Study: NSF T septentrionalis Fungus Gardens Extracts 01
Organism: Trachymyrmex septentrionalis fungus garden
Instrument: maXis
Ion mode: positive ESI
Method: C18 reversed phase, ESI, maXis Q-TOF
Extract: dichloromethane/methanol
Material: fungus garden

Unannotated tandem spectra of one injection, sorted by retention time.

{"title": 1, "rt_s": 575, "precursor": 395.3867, "moz": [177.1637, 236.1498, 251.1996, 271.0610, 278.1831, 279.2081, 301.1910, 307.1638, 351.0583, 366.4070, 379.3038, 392.2891, 393.2103], "i": [44, 31, 45, 31, 19, 35, 27, 14, 24, 38, 50, 100, 40]}

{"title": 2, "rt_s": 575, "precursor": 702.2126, "moz": [207.0358, 223.0625, 225.0436, 226.0408, 267.0001, 268.9752, 281.0513, 282.0506, 285.0090, 287.0060, 297.0841, 299.0616, 300.0651, 301.0574, 303.0186, 341.0191, 342.0164, 355.0691, 356.0706, 357.0672, 359.0288, 360.0284, 361.0283, 371.0981, 373.0850, 429.0884, 430.0843], "i": [5, 19, 9, 5, 10, 5, 12, 6, 32, 4, 5, 48, 6, 6, 7, 11, 7, 100, 27, 17, 37, 12, 6, 6, 7, 15, 5]}

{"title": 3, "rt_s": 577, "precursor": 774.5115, "moz": [184.0785, 252.1004, 279.1242, 288.1687, 292.2674, 300.2807, 306.1697, 307.1694, 316.1607, 333.3587, 334.1671, 335.1709, 375.1329, 403.1118, 408.2429, 410.3316, 428.2008, 435.1424, 482.3064, 519.2936, 600.3447, 602.3691, 636.4790, 662.4008, 663.3858, 664.4016, 696.5002, 712.4554, 713.4796, 714.4868, 715.4900, 716.4879, 718.4804, 771.5082, 772.4969, 774.5112], "i": [6, 1, 2, 2, 2, 2, 2, 1, 2, 1, 6, 3, 2, 2, 2, 2, 2, 2, 2, 1, 2, 3, 2, 2, 2, 1, 3, 2, 2, 13, 6, 2, 2, 2, 8, 100]}

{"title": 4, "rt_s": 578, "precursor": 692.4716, "moz": [203.1794, 213.1086, 223.0920, 240.9949, 251.0939, 273.1797, 278.1343, 291.2304, 307.2179, 325.1669, 341.2266, 390.2590, 397.3356, 407.2977, 493.4471, 519.4025, 549.5042, 575.5046, 577.3598, 579.4266, 580.3297, 581.3586, 601.4269, 610.4514, 611.4662, 631.4061, 632.4493, 633.4273, 633.4739, 635.4641, 688.4700, 689.4824, 689.6653, 690.4969, 690.6866, 692.4728], "i": [12, 7, 11, 7, 12, 8, 8, 7, 8, 10, 9, 10, 8, 9, 9, 12, 7, 16, 10, 9, 8, 14, 9, 24, 20, 11, 39, 22, 17, 8, 14, 45, 8, 27, 11, 100]}

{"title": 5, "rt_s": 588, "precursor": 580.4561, "moz": [175.1144, 190.1231, 191.1227, 192.1377, 193.0886, 216.0988, 219.1173, 220.0963, 221.0961, 236.1263, 237.1164, 237.1312, 239.1146, 254.1405, 254.1988, 258.1064, 262.1044, 263.1133, 263.2399, 264.1239, 265.1272, 282.1346, 305.1359, 308.2729, 353.2774, 405.3750, 416.3436, 438.3566, 453.3370, 466.4186, 478.4977, 494.3804, 522.3615, 536.4789, 545.4520, 578.5763], "i": [5, 21, 8, 24, 9, 8, 7, 23, 8, 35, 6, 8, 7, 6, 5, 6, 18, 10, 9, 100, 20, 18, 6, 5, 5, 8, 6, 5, 5, 5, 7, 5, 5, 5, 6, 5]}

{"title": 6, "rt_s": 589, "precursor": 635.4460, "moz": [173.1364, 181.1229, 191.1150, 193.1241, 195.1042, 219.2137, 242.0786, 284.1320, 293.2610, 297.2930, 335.2035, 340.3544, 345.1518, 355.1223, 380.4207, 406.3210, 413.3579, 419.2395, 431.2193, 441.2888, 498.4525, 502.3325, 512.4005, 521.3125, 522.3053, 523.3194, 524.3189, 546.8904, 575.4714, 602.5037, 605.4860, 619.5230, 632.5276, 633.3747, 633.4377, 635.4535], "i": [9, 10, 10, 9, 8, 7, 10, 9, 10, 8, 8, 8, 10, 10, 7, 7, 9, 8, 13, 7, 11, 8, 7, 13, 7, 19, 19, 8, 10, 7, 10, 26, 21, 7, 58, 100]}

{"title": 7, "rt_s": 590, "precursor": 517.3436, "moz": [251.0448, 307.1095, 308.1124, 363.1707, 364.1757, 407.2410, 419.2393], "i": [28, 81, 26, 100, 14, 4, 5]}

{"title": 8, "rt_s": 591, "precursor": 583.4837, "moz": [181.1227, 192.1373, 199.0234, 202.0843, 209.0817, 212.1282, 220.0772, 221.1591, 234.1108, 264.1199, 280.2730, 298.1320, 301.1684, 315.1982, 319.1032, 350.1799, 383.3727, 398.3949, 408.4603, 409.3516, 423.3558, 441.3267, 449.4527, 466.4517, 477.3294, 485.4930, 497.2984, 498.2839, 509.5027, 523.3315, 563.3956, 568.5332, 579.5255, 581.3832, 581.5917, 583.4802], "i": [2, 2, 2, 2, 9, 2, 2, 3, 4, 13, 2, 3, 2, 2, 2, 2, 2, 3, 3, 3, 4, 3, 2, 2, 2, 2, 3, 3, 3, 3, 3, 2, 2, 7, 3, 100]}

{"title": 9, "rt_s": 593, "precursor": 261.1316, "moz": [184.1041, 261.1282], "i": [14, 100]}

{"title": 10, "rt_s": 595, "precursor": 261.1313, "moz": [183.0937, 191.1030, 192.1023, 217.0299, 218.2023, 261.1280], "i": [9, 10, 13, 13, 12, 100]}

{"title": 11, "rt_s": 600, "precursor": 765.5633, "moz": [183.1320, 223.1048, 256.2185, 269.2308, 272.1994, 273.1910, 277.1515, 286.0153, 299.0659, 345.2256, 349.2303, 351.2529, 379.2287, 423.3632, 432.2813, 435.2958, 489.0455, 491.3443, 495.2537, 504.4049, 522.4048, 548.4099, 593.4197, 622.5291, 625.2813, 649.3911, 653.4313, 705.5433, 706.5642, 707.5563, 745.7261, 761.5078, 762.5062, 763.4858, 763.5364, 765.5657], "i": [23, 12, 14, 19, 16, 14, 20, 14, 16, 30, 13, 12, 22, 22, 13, 22, 12, 16, 16, 14, 16, 17, 27, 12, 17, 12, 19, 54, 17, 13, 12, 15, 13, 14, 12, 100]}

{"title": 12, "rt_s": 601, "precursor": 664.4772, "moz": [179.1411, 181.1040, 191.1113, 213.1304, 235.1700, 237.0894, 252.2465, 278.1349, 282.2728, 288.1172, 309.0826, 320.1901, 324.1719, 334.2058, 360.1299, 369.3151, 370.1022, 396.2398, 398.2153, 440.2215, 441.2334, 461.3551, 492.3363, 495.2622, 499.0751, 508.3569, 509.3935, 510.3362, 511.3541, 552.3516, 553.3544, 565.4458, 623.4836, 660.6530, 661.5386, 664.4775], "i": [6, 8, 7, 12, 6, 6, 9, 17, 8, 8, 6, 9, 9, 7, 7, 7, 7, 6, 6, 13, 9, 6, 19, 7, 8, 22, 8, 12, 8, 100, 34, 7, 8, 6, 9, 77]}

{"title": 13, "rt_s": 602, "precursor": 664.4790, "moz": [178.0852, 205.1087, 213.0094, 216.1434, 217.1409, 226.1249, 234.1448, 239.2331, 251.1037, 260.1294, 262.1451, 278.1379, 291.2088, 294.1721, 310.3291, 316.1895, 336.2286, 339.2782, 351.2144, 380.2013, 381.2045, 390.2635, 440.2276, 441.2197, 441.2484, 452.3005, 492.3295, 493.3320, 499.3404, 508.3747, 509.3724, 552.3476, 553.3499, 608.4241, 627.4863, 664.4780], "i": [5, 6, 5, 5, 5, 5, 4, 4, 4, 6, 6, 9, 6, 5, 5, 6, 8, 4, 5, 13, 4, 4, 15, 7, 5, 5, 13, 10, 5, 7, 5, 73, 14, 7, 4, 100]}

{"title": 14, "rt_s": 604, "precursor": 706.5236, "moz": [181.1179, 193.1175, 237.1108, 264.2708, 281.1388, 284.2962, 285.0113, 288.1165, 300.0629, 308.1390, 324.1497, 359.0240, 401.3881, 411.4051, 419.3323, 423.3578, 436.2619, 438.2810, 480.3807, 482.2690, 534.3176, 539.3218, 549.3695, 550.4031, 563.5034, 564.5005, 590.5081, 594.4083, 624.4763, 639.6280, 647.4777, 685.6584, 703.5052, 703.5734, 704.7207, 706.5259], "i": [12, 11, 15, 11, 11, 10, 9, 10, 10, 11, 19, 11, 15, 11, 10, 16, 11, 18, 10, 21, 9, 10, 11, 15, 14, 13, 10, 56, 11, 10, 17, 11, 20, 13, 10, 100]}

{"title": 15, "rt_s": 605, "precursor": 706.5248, "moz": [245.2174, 265.1835, 271.0983, 278.1413, 280.1547, 306.1284, 307.1320, 324.1465, 334.1225, 352.1455, 390.2589, 418.2604, 423.3570, 424.3743, 428.2404, 436.2895, 464.2756, 482.2717, 483.2766, 494.3561, 540.3680, 548.3875, 550.4061, 563.5041, 564.5062, 576.3875, 577.3763, 594.3992, 595.4025, 596.3926, 646.4569, 647.4706, 674.5681, 684.6415, 703.5942, 706.5236], "i": [4, 5, 4, 7, 4, 7, 5, 6, 7, 6, 4, 4, 4, 5, 5, 4, 6, 25, 8, 4, 4, 9, 4, 6, 6, 5, 4, 55, 28, 5, 4, 4, 4, 4, 4, 100]}

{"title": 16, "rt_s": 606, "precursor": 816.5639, "moz": [216.1370, 221.1303, 235.0907, 237.1122, 251.1384, 260.1692, 265.1088, 268.0876, 270.1483, 281.0986, 281.2235, 283.1172, 284.1194, 285.1584, 288.1538, 327.1196, 329.1872, 339.1485, 362.1459, 380.1794, 406.1882, 431.2324, 462.2584, 522.3678, 535.3278, 545.3502, 550.3481, 577.5270, 707.4230, 756.5346, 757.5188, 758.5508, 813.5586, 814.5367, 815.0336, 816.5549], "i": [6, 4, 5, 4, 4, 6, 8, 5, 5, 11, 5, 56, 11, 4, 4, 5, 5, 8, 4, 4, 4, 4, 4, 4, 8, 6, 4, 4, 4, 14, 7, 7, 7, 15, 7, 100]}

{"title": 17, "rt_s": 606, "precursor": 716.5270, "moz": [221.0863, 223.0946, 237.1608, 238.0704, 247.0627, 249.0746, 256.2234, 265.0681, 267.0879, 268.0896, 272.1618, 283.0791, 285.0965, 286.0917, 299.0739, 299.2067, 312.2491, 341.2167, 343.2390, 350.2108, 368.2058, 368.2998, 404.1370, 411.3499, 412.3710, 423.3634, 424.2656, 425.2672, 429.3812, 450.1308, 506.3130, 555.3876, 575.5029, 607.5093, 651.5066, 712.6689], "i": [35, 14, 14, 19, 28, 15, 10, 12, 100, 12, 11, 40, 43, 14, 11, 10, 10, 10, 15, 13, 21, 11, 12, 10, 16, 19, 18, 10, 16, 11, 11, 10, 17, 10, 10, 15]}

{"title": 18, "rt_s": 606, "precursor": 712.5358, "moz": [210.0669, 232.1034, 238.0734, 239.0924, 247.0574, 253.0913, 266.1378, 267.0838, 280.2809, 283.0874, 286.1234, 292.2984, 294.1320, 307.1595, 312.1399, 340.2076, 341.1591, 350.1977, 351.2040, 368.2051, 369.2124, 396.2772, 399.2167, 404.2500, 424.2643, 425.2733, 426.2648, 470.3451, 498.3439, 527.4245, 583.3299, 595.4711, 708.6238, 709.5153, 710.5114, 710.5552], "i": [14, 19, 17, 13, 24, 12, 23, 33, 12, 20, 16, 12, 45, 11, 34, 12, 14, 38, 22, 57, 33, 17, 14, 13, 100, 41, 12, 24, 16, 11, 14, 14, 12, 18, 14, 14]}

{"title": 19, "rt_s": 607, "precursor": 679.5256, "moz": [189.1657, 193.1207, 206.1149, 233.1312, 234.1051, 265.1749, 266.1473, 266.1797, 279.1356, 279.2007, 280.2689, 309.2514, 330.2615, 335.2012, 336.1994, 353.2054, 391.2589, 392.2613, 393.2628, 409.2711, 419.3430, 437.3377, 465.3311, 483.3352, 493.3959, 521.3972, 522.3826, 567.4088, 568.3533, 595.4673, 596.4815, 660.5171, 662.6105, 677.4088, 677.4855, 679.5284], "i": [6, 8, 5, 10, 5, 21, 5, 5, 18, 6, 7, 5, 7, 16, 6, 14, 100, 19, 5, 18, 5, 9, 41, 17, 6, 38, 5, 6, 5, 21, 11, 5, 14, 6, 6, 15]}

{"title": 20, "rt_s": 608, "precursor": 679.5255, "moz": [177.0890, 193.1211, 234.1197, 237.1116, 279.1325, 280.1371, 280.2101, 280.2623, 335.1992, 335.2688, 336.1974, 353.2068, 391.2594, 392.2689, 393.2718, 409.2692, 410.2662, 437.3331, 465.3333, 466.3373, 483.3420, 521.3951, 522.3905, 563.5032, 567.4007, 595.4680, 596.4652, 643.4291, 662.6151, 663.6155, 677.5980, 679.5275], "i": [10, 7, 4, 5, 19, 5, 4, 4, 15, 6, 8, 26, 100, 14, 5, 9, 4, 6, 68, 21, 11, 13, 11, 4, 10, 29, 5, 4, 16, 8, 5, 15]}

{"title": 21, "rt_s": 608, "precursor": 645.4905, "moz": [177.0886, 193.1182, 237.1480, 245.1134, 249.1474, 265.1757, 266.1815, 281.2101, 286.1431, 304.1556, 309.2035, 310.2169, 337.2355, 360.2177, 378.2224, 379.2248, 397.2956, 406.2208, 424.2452, 469.3543, 470.3412, 487.3491, 490.3486, 642.6165], "i": [100, 31, 7, 5, 5, 38, 6, 8, 23, 5, 24, 7, 36, 10, 21, 6, 5, 10, 6, 10, 6, 6, 5, 5]}

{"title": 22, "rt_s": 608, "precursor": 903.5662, "moz": [178.1361, 307.1378, 309.1354, 310.1312, 328.1417, 349.1263, 352.1403, 361.2137, 364.1776, 378.1856, 388.1740, 460.2366, 533.2510, 545.2213, 563.2332, 577.2469, 592.2557, 593.2776, 594.2837, 605.2391, 606.2468, 608.2436, 622.2469, 623.2476, 624.2558, 624.3121, 625.2571, 677.3598, 733.4077, 842.5795, 843.6118, 874.5541, 885.5567, 886.5756, 887.5552, 901.5677], "i": [9, 9, 46, 13, 8, 15, 8, 9, 12, 9, 9, 9, 19, 11, 13, 8, 15, 92, 25, 41, 12, 7, 17, 100, 40, 8, 10, 8, 8, 12, 8, 10, 15, 32, 16, 28]}

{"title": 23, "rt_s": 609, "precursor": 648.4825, "moz": [177.0902, 177.1684, 178.0902, 188.1170, 190.1250, 193.1213, 216.1384, 217.1244, 245.1184, 246.1224, 250.1198, 265.1783, 266.1807, 286.1436, 287.1486, 291.1261, 304.1556, 309.2027, 310.2130, 322.1613, 323.1632, 337.2335, 338.2373, 360.2128, 364.3528, 378.2256, 379.2319, 388.2088, 388.2782, 406.2239, 434.2914, 462.2823, 469.3558, 470.3530, 490.3523, 645.5698], "i": [61, 10, 12, 7, 27, 56, 9, 14, 26, 12, 11, 29, 16, 72, 23, 8, 53, 34, 11, 42, 8, 73, 12, 18, 16, 100, 39, 8, 9, 50, 11, 23, 20, 11, 14, 8]}

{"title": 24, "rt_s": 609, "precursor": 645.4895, "moz": [177.0883, 178.0912, 178.1660, 179.1062, 189.1273, 190.1209, 193.1201, 207.1403, 209.1557, 217.1171, 245.1151, 249.1414, 265.1780, 266.1839, 268.1357, 276.1657, 286.1413, 304.1573, 309.2021, 310.2103, 327.2188, 337.2309, 338.2312, 350.1646, 351.1665, 360.2138, 364.3575, 378.2280, 379.2496, 397.2780, 406.2184, 469.3501, 498.3793, 559.4018, 643.5035, 643.6058], "i": [100, 17, 7, 14, 7, 9, 49, 7, 7, 10, 15, 8, 50, 15, 7, 13, 46, 11, 24, 7, 8, 56, 8, 7, 7, 16, 10, 21, 6, 9, 26, 16, 9, 6, 17, 7]}

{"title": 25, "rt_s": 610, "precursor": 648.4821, "moz": [176.1131, 177.0890, 178.0904, 188.1062, 190.1237, 191.1247, 193.1190, 217.1040, 226.1226, 227.1054, 245.1155, 250.1456, 258.1443, 265.1795, 276.1625, 286.1428, 287.1494, 304.1525, 309.2018, 322.1653, 332.2221, 337.2346, 338.2391, 350.1606, 360.2221, 378.2272, 379.2288, 388.2972, 406.2199, 407.2292, 424.2263, 434.2918, 462.2799, 490.3500, 646.5247, 648.4870], "i": [12, 41, 19, 13, 38, 8, 27, 24, 24, 10, 29, 11, 10, 12, 8, 100, 18, 27, 21, 15, 14, 10, 9, 19, 30, 94, 26, 9, 56, 15, 12, 10, 22, 20, 9, 27]}

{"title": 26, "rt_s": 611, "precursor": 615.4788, "moz": [173.1274, 177.0880, 178.0979, 178.1130, 179.0686, 193.1192, 194.1220, 195.0639, 196.0571, 197.0855, 222.0494, 223.0580, 227.1269, 237.1431, 241.0740, 264.2594, 285.0067, 309.2003, 310.2057, 311.1982, 326.2386, 329.2424, 337.2331, 338.2631, 355.3271, 357.0789, 399.3641, 433.0418, 469.3468, 486.3907, 487.3616, 489.3630, 499.3668, 499.4019, 597.4728, 612.1260], "i": [13, 54, 11, 10, 12, 100, 12, 37, 12, 36, 12, 37, 13, 17, 44, 10, 10, 34, 14, 11, 12, 12, 68, 10, 13, 10, 9, 11, 34, 13, 10, 15, 14, 13, 10, 12]}

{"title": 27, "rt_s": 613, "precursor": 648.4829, "moz": [190.1260, 217.1219, 235.1313, 240.1393, 245.1171, 258.1514, 263.1218, 265.1789, 276.1588, 277.2002, 286.1443, 287.1494, 304.1515, 305.1486, 309.2030, 322.1668, 350.1576, 351.1660, 360.2071, 362.2248, 364.3530, 378.2266, 388.2801, 406.2201, 416.2789, 434.2889, 441.1750, 462.2817, 463.2853, 490.3522, 491.3552, 536.3698, 537.3601, 627.5773, 645.5881, 648.4847], "i": [70, 12, 16, 20, 40, 13, 25, 14, 23, 11, 100, 44, 85, 12, 11, 72, 32, 20, 17, 11, 14, 90, 13, 36, 32, 64, 12, 43, 16, 57, 18, 17, 11, 13, 14, 25]}

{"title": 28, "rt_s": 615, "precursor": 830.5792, "moz": [170.1010, 245.0904, 251.1269, 270.1465, 279.1194, 280.1247, 288.1674, 297.1321, 297.1575, 307.1790, 308.1720, 316.1595, 334.1655, 335.1679, 336.1776, 339.1379, 353.1746, 358.1663, 406.1834, 409.2725, 498.4104, 503.3777, 524.1996, 634.5799, 650.5756, 652.6076, 658.4299, 718.4312, 768.5308, 770.5477, 771.5535, 795.6772, 827.5972, 828.5614, 828.7068, 830.5770], "i": [3, 3, 4, 3, 3, 3, 4, 7, 3, 4, 3, 3, 14, 5, 7, 5, 3, 3, 3, 4, 3, 3, 5, 3, 3, 3, 5, 3, 4, 15, 4, 3, 7, 9, 3, 100]}

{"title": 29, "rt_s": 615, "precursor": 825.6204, "moz": [288.1577, 306.1698, 314.1346, 316.1489, 320.1812, 332.1473, 334.1660, 335.1697, 352.1773, 394.1866, 480.3394, 481.3350, 770.5782, 822.5280, 823.5758], "i": [14, 12, 4, 8, 4, 13, 100, 24, 28, 7, 7, 5, 4, 7, 5]}

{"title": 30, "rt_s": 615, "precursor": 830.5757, "moz": [181.0709, 212.1803, 237.0737, 239.1172, 247.1116, 249.1325, 260.1640, 264.2384, 279.1270, 295.1198, 307.1906, 313.2195, 317.1599, 333.1495, 334.1681, 335.1723, 336.1736, 339.1453, 349.2366, 403.2279, 477.3235, 498.4283, 499.3317, 509.1458, 554.2340, 650.5721, 658.4304, 659.4358, 676.2188, 718.4487, 769.5865, 770.5572, 771.5563, 812.6168, 828.5606, 830.5729], "i": [2, 2, 2, 2, 2, 2, 5, 2, 2, 6, 5, 2, 3, 2, 19, 4, 3, 2, 3, 2, 3, 3, 2, 2, 2, 4, 4, 3, 2, 6, 2, 10, 3, 2, 12, 100]}
